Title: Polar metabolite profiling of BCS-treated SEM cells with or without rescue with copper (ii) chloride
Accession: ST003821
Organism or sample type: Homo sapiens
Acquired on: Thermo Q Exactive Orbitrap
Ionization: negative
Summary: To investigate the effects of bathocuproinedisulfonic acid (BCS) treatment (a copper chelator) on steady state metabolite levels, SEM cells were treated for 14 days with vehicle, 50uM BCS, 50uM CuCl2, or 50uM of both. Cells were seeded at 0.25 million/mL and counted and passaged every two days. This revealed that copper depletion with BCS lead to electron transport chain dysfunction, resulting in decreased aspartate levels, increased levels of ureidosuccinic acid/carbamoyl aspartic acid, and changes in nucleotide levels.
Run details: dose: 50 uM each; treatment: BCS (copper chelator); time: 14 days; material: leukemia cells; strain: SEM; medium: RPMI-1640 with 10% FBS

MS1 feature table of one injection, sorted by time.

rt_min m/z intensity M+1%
2.18 195.030 1.0e6 -
2.18 361.166 7.5e5 21
2.18 185.118 3.0e5 -
2.18 184.035 2.8e5 -
2.18 275.165 2.3e5 -
2.18 517.989 2.0e5 20
2.18 261.150 1.8e5 -
2.18 155.072 1.8e5 -
2.18 233.039 1.6e5 -
2.18 197.009 1.6e5 -
2.18 187.007 1.6e5 -
2.18 183.005 1.2e5 -
2.18 257.140 1.1e5 -
2.18 250.055 1.1e5 -
2.18 489.026 1.1e5 -
2.20 571.220 4.2e5 37
2.20 356.027 2.4e5 -
2.20 693.260 1.1e5 48
2.20 225.008 1.2e6 -
2.20 182.038 9.3e5 -
2.20 448.307 4.1e5 37
2.20 184.017 3.6e5 -
2.20 366.064 3.0e5 24
2.20 321.001 2.8e5 -
2.20 159.103 2.8e5 -
2.20 304.040 2.2e5 -
2.20 226.008 1.8e5 -
2.20 227.005 1.8e5 -
2.20 199.983 1.7e5 -
2.20 389.126 1.4e5 -
2.20 197.119 1.2e5 -
2.20 126.986 1.2e5 -
2.20 369.074 1.2e5 -
2.20 521.994 1.1e5 -
2.20 244.029 9.9e4 -
2.20 327.124 9.9e4 -
2.20 259.948 9.6e4 -
2.22 312.055 1.6e6 -
2.22 297.062 8.2e5 14
2.22 295.898 7.9e5 4
2.22 413.064 5.9e5 19
2.22 322.074 2.3e5 27
2.22 435.033 1.6e5 -
2.23 178.010 6.7e5 -
2.23 177.056 2.9e5 -
2.23 260.050 2.8e5 -
2.23 251.997 2.2e5 -
2.23 150.015 1.7e5 -
2.23 172.106 1.5e5 -
2.23 145.124 1.3e5 -
2.23 156.012 1.3e5 -
2.23 345.099 1.3e5 -
2.23 314.051 1.2e5 -
2.23 282.045 1.1e5 -
2.25 265.029 3.9e5 -
2.25 153.023 1.8e6 -
2.25 175.098 6.9e5 -
2.25 145.087 5.2e5 -
2.25 331.192 4.7e5 27
2.25 285.052 3.3e5 -
2.25 268.065 2.6e5 -
2.25 201.981 2.0e5 -
2.25 376.050 1.4e5 -
2.25 126.905 1.3e5 -
2.25 235.061 1.3e5 -
2.25 166.051 1.3e5 -
2.25 536.045 1.2e5 -
2.25 551.939 1.1e5 -
2.25 345.135 1.1e5 -
2.25 646.989 9.7e4 -
2.27 375.146 9.6e5 23
2.27 391.140 2.5e5 -
2.27 446.972 1.4e5 -
2.28 171.103 1.5e6 -
2.28 149.025 1.1e6 -
2.28 368.002 6.4e5 12
2.28 228.161 5.6e5 -
2.28 515.192 5.4e5 36
2.28 207.012 5.0e5 -
2.28 179.996 4.5e5 -
2.28 193.014 3.7e5 -
2.28 127.076 3.7e5 -
2.28 199.077 2.8e5 -
2.28 317.104 2.8e5 21
2.28 181.087 2.8e5 -
2.28 111.045 1.8e5 -
2.28 245.039 9.9e4 -
2.30 561.971 6.5e5 24
2.30 318.986 3.1e5 -
2.30 335.114 1.8e5 -
2.30 235.036 9.3e5 15
2.30 191.046 9.1e5 -
2.30 350.046 9.1e5 14
2.30 163.077 6.4e5 -
2.30 194.039 6.0e5 -
2.30 182.046 5.2e5 -
2.30 112.986 4.9e5 -
2.30 324.055 4.7e5 -
2.30 547.955 4.0e5 -
2.30 277.010 3.8e5 18
2.30 295.046 3.6e5 -
2.30 449.049 3.4e5 24
2.30 272.068 3.3e5 -
2.30 150.020 2.9e5 -
2.30 149.072 2.6e5 -
2.30 543.028 2.0e5 -
2.30 343.213 1.9e5 -
2.30 217.042 1.9e5 -
2.30 285.126 1.8e5 -
2.30 536.985 1.8e5 -
2.30 215.111 1.8e5 -
2.30 154.087 1.7e5 -
2.30 431.229 1.5e5 -
2.30 227.093 1.4e5 -
2.30 147.045 1.2e5 -
2.30 381.092 1.1e5 -
2.30 290.061 1.0e5 -
2.32 276.011 9.0e5 38
2.32 291.160 3.9e5 22
2.32 270.044 2.7e5 -
2.32 336.996 2.2e5 -
2.32 348.067 1.6e5 -
2.32 298.039 1.4e5 -
2.32 527.035 1.4e5 -
2.32 398.230 1.3e5 -
2.32 359.208 1.3e5 -
2.33 149.036 1.5e6 -
2.33 150.044 1.4e6 -
2.33 197.013 1.3e6 -
2.33 334.051 1.0e6 15
2.33 152.035 8.9e5 -
2.33 157.087 8.2e5 -
2.33 529.997 7.7e5 23
2.33 128.993 7.0e5 -
2.33 443.038 7.0e5 19
2.33 183.103 6.7e5 -
2.33 253.047 6.5e5 -
2.33 319.119 6.4e5 18
2.33 475.111 5.8e5 17
2.33 421.018 5.0e5 -
2.33 169.087 5.0e5 -
2.33 163.051 4.9e5 -
2.33 271.098 4.9e5 21
2.33 219.023 4.8e5 -
2.33 137.036 4.7e5 -
2.33 199.009 4.3e5 -
2.33 551.055 4.1e5 33
2.33 185.082 4.0e5 -
2.33 123.056 3.9e5 -
2.33 609.118 3.6e5 -
2.33 187.098 3.5e5 -
2.33 549.969 3.3e5 -
2.33 149.061 3.2e5 -
2.33 232.024 3.1e5 -
2.33 461.041 2.8e5 -
2.33 362.994 2.7e5 -
2.33 491.106 2.7e5 -
2.33 263.013 2.6e5 -
2.33 199.098 2.4e5 -
2.33 392.056 2.3e5 -
2.33 122.025 2.2e5 -
2.33 471.992 2.2e5 -
2.33 545.974 2.1e5 -
2.33 425.082 2.0e5 -
2.33 567.051 2.0e5 -
2.33 211.098 2.0e5 -
2.33 167.017 1.9e5 -
2.33 209.990 1.9e5 -
2.33 526.165 1.9e5 -
2.33 325.057 1.8e5 -
2.33 243.124 1.7e5 -
2.33 242.500 1.7e5 -
2.33 541.171 1.6e5 -
2.33 215.093 1.6e5 -
2.33 213.113 1.5e5 -
2.33 428.002 1.5e5 -
2.33 225.077 1.5e5 -
2.33 147.057 1.5e5 -
2.33 367.213 1.4e5 -
2.33 139.076 1.4e5 -
2.33 399.049 1.3e5 -
2.33 181.062 1.3e5 -
2.33 302.991 1.3e5 -
2.33 113.061 1.3e5 -
2.33 366.201 1.3e5 -
2.33 213.077 1.3e5 -
2.33 434.997 1.2e5 -
2.33 419.003 1.2e5 -
2.33 256.156 1.2e5 -
2.33 227.056 1.2e5 -
2.33 351.003 1.1e5 -
2.33 306.056 1.1e5 -
2.33 466.987 1.1e5 -
2.33 623.098 1.1e5 -
2.33 419.063 1.1e5 -
2.33 319.004 1.1e5 -
2.33 256.073 1.0e5 -
2.33 236.093 1.0e5 -
2.33 344.036 1.0e5 -
2.33 396.033 9.7e4 -
